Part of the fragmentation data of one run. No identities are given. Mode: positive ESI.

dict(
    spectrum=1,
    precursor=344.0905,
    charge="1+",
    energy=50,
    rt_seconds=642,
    productMz=np.array([61.0306, 78.0250, 102.1319, 197.0386, 294.8765, 326.0829, 344.0937]),
    ab=np.array([266, 329, 278, 276, 365, 462, 1000])
)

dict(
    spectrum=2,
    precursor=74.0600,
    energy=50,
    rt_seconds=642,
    productMz=np.array([46.0651]),
    ab=np.array([1000])
)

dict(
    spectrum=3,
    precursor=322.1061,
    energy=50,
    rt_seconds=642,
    productMz=np.array([55.3423, 57.4720, 82.1236, 95.2893, 140.4810, 257.1093, 278.6516]),
    ab=np.array([874, 807, 940, 831, 860, 899, 1000])
)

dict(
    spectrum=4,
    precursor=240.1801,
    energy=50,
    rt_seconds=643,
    productMz=np.array([61.3772, 90.0485, 195.0800, 206.8133, 219.3819]),
    ab=np.array([546, 590, 1000, 583, 817])
)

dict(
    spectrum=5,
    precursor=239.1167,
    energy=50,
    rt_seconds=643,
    productMz=np.array([70.0654, 86.0080, 88.0758, 89.0597, 94.8740, 131.1181, 152.0380, 197.8612]),
    ab=np.array([576, 279, 420, 1000, 313, 980, 525, 310])
)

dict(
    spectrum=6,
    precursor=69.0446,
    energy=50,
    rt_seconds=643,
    productMz=np.array([65.6016, 69.0445]),
    ab=np.array([93, 1000])
)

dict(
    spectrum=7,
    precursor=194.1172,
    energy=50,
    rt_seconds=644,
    productMz=np.array([58.0651, 107.0493, 135.0439, 194.1169]),
    ab=np.array([329, 124, 1000, 615])
)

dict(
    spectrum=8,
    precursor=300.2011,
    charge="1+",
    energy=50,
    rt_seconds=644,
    productMz=np.array([69.9331, 89.0596, 108.8762, 241.9088]),
    ab=np.array([497, 1000, 473, 480])
)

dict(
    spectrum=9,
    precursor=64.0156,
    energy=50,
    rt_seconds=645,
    productMz=np.array([40.4116, 40.9863, 46.1028]),
    ab=np.array([957, 1000, 953])
)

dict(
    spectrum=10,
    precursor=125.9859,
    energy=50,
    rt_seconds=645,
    productMz=np.array([42.0198, 84.9597, 93.0340, 108.0443]),
    ab=np.array([277, 319, 334, 1000])
)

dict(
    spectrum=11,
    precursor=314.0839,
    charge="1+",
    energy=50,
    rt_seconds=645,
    productMz=np.array([90.1718, 111.2740, 138.5253, 204.4527]),
    ab=np.array([961, 933, 1000, 917])
)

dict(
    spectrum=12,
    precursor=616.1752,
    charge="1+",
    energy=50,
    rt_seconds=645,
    productMz=np.array([199.1598, 346.1202, 497.1442, 498.1498, 557.1648, 616.1764]),
    ab=np.array([232, 252, 427, 1000, 694, 988])
)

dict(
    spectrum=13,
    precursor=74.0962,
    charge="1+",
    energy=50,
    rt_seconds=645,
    productMz=np.array([46.0650, 74.0963]),
    ab=np.array([111, 1000])
)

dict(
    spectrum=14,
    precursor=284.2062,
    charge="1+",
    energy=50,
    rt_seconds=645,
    productMz=np.array([51.5450, 80.3226, 157.0349, 173.0890, 194.4234]),
    ab=np.array([881, 1000, 983, 966, 894])
)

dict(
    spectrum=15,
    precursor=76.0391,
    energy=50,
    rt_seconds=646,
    productMz=np.array([46.4143, 76.0395]),
    ab=np.array([852, 1000])
)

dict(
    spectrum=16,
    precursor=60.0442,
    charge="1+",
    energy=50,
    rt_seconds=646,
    productMz=np.array([40.0165, 42.0337, 43.0178, 60.0443]),
    ab=np.array([12, 29, 374, 1000])
)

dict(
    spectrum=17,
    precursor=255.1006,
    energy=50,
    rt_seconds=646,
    productMz=np.array([51.5090, 53.0085, 62.8201, 63.3623, 85.0914, 90.8102, 113.3435, 129.5887, 156.0820]),
    ab=np.array([988, 957, 823, 902, 898, 1000, 922, 995, 919])
)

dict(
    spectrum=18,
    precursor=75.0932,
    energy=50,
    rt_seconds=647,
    productMz=np.array([46.0650, 47.0684, 67.6577]),
    ab=np.array([1000, 610, 319])
)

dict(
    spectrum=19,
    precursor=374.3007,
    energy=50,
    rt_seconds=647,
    productMz=np.array([74.3355, 85.6645, 94.6212, 98.0635, 108.5437, 113.4639, 125.3160, 226.0593]),
    ab=np.array([766, 707, 1000, 940, 897, 776, 773, 778])
)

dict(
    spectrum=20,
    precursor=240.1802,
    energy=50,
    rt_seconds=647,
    productMz=np.array([160.9760, 161.9037, 168.9879, 237.7935]),
    ab=np.array([907, 889, 904, 1000])
)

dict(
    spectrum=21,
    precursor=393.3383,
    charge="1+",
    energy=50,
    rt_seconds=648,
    productMz=np.array([55.2303, 62.8221, 82.0311, 146.6781, 191.3938, 251.1665, 322.2533]),
    ab=np.array([185, 184, 204, 183, 182, 314, 1000])
)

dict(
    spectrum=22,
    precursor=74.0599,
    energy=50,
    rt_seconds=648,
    productMz=np.array([46.0651, 74.0600]),
    ab=np.array([1000, 54])
)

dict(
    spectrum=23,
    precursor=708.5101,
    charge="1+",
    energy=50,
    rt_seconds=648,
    productMz=np.array([82.0000, 86.8763, 106.8627, 197.2219, 327.0786, 439.2069, 495.2661, 551.3290, 553.9275]),
    ab=np.array([428, 340, 399, 342, 984, 653, 1000, 992, 513])
)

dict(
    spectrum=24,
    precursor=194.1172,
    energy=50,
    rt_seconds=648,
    productMz=np.array([58.0651, 107.0493, 135.0438, 152.1039, 194.1171]),
    ab=np.array([262, 223, 1000, 72, 605])
)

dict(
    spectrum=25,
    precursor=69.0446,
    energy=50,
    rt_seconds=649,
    productMz=np.array([58.5865, 69.0446]),
    ab=np.array([127, 1000])
)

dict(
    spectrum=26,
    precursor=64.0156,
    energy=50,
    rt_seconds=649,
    productMz=np.array([46.2365, 56.2026]),
    ab=np.array([833, 1000])
)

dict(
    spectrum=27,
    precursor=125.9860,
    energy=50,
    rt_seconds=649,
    productMz=np.array([49.4696, 51.8056, 52.7752, 53.1323, 59.0659, 88.5276, 108.0446]),
    ab=np.array([265, 244, 253, 215, 238, 219, 1000])
)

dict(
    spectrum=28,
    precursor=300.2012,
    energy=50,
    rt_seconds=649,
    productMz=np.array([70.5643, 229.7125, 292.1580]),
    ab=np.array([905, 1000, 869])
)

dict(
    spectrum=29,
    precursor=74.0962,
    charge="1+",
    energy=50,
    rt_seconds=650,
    productMz=np.array([46.0650, 74.0963]),
    ab=np.array([105, 1000])
)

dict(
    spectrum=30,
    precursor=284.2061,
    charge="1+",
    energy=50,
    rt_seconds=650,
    productMz=np.array([51.0470, 54.8328, 60.5489, 63.8778, 105.4556, 183.2794]),
    ab=np.array([767, 855, 843, 1000, 723, 799])
)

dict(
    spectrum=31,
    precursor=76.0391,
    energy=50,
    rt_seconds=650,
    productMz=np.array([41.9853, 47.1466, 47.8400, 53.6118, 61.6642, 65.8570, 76.0395]),
    ab=np.array([792, 876, 667, 727, 952, 754, 1000])
)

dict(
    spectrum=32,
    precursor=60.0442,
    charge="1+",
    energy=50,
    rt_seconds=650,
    productMz=np.array([42.0337, 42.3336, 43.0177, 60.0443]),
    ab=np.array([21, 12, 353, 1000])
)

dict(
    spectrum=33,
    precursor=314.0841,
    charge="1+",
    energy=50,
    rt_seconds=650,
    productMz=np.array([50.8775, 67.6239, 68.8476, 105.9893, 162.9506]),
    ab=np.array([911, 1000, 914, 934, 915])
)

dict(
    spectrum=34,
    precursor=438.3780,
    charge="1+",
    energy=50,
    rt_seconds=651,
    productMz=np.array([50.9833, 55.0569, 223.0417, 371.0166]),
    ab=np.array([789, 1000, 911, 880])
)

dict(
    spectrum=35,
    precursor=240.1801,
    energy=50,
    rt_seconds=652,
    productMz=np.array([56.9915, 59.4400, 86.7901, 100.7998, 128.0676]),
    ab=np.array([870, 866, 971, 840, 1000])
)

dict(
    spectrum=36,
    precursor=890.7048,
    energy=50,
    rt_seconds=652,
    productMz=np.array([562.8621]),
    ab=np.array([1000])
)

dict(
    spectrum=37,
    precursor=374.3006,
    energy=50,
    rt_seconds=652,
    productMz=np.array([56.8970, 66.9783, 67.9520, 71.9007, 72.0637, 78.9115, 79.0539, 79.0840, 80.1009, 84.8735, 94.9207, 114.9010, 114.9197, 116.0816, 123.0034, 145.1046, 150.8326, 152.0878, 158.8383, 159.1476, 166.9521, 174.8550, 181.9681, 182.1907, 195.8344, 199.7868, 208.8310, 211.9702, 276.7086, 277.8634, 304.7658, 308.0953, 309.8583, 323.1512, 367.4039, 371.3419]),
    ab=np.array([797, 746, 994, 794, 814, 847, 845, 821, 840, 838, 778, 804, 800, 822, 779, 790, 816, 894, 826, 940, 772, 922, 900, 847, 1000, 988, 896, 796, 938, 775, 904, 795, 886, 830, 797, 911])
)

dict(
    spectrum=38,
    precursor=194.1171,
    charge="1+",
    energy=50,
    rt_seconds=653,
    productMz=np.array([58.0651, 107.0492, 135.0441, 194.1172]),
    ab=np.array([268, 192, 1000, 512])
)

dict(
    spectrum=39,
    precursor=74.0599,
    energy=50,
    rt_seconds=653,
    productMz=np.array([46.0650]),
    ab=np.array([1000])
)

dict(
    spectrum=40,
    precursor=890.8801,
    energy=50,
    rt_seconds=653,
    productMz=np.array([95.2884, 110.0712, 120.0811, 143.7791, 277.1857, 304.4041]),
    ab=np.array([212, 1000, 244, 197, 195, 200])
)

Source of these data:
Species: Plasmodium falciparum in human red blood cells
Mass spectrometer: Thermo Orbitrap Exploris 240
Strain: PfD7-GFP
Health: infected
Dose: 41 µM
Time: 8 h
Material: red blood cells
Sample: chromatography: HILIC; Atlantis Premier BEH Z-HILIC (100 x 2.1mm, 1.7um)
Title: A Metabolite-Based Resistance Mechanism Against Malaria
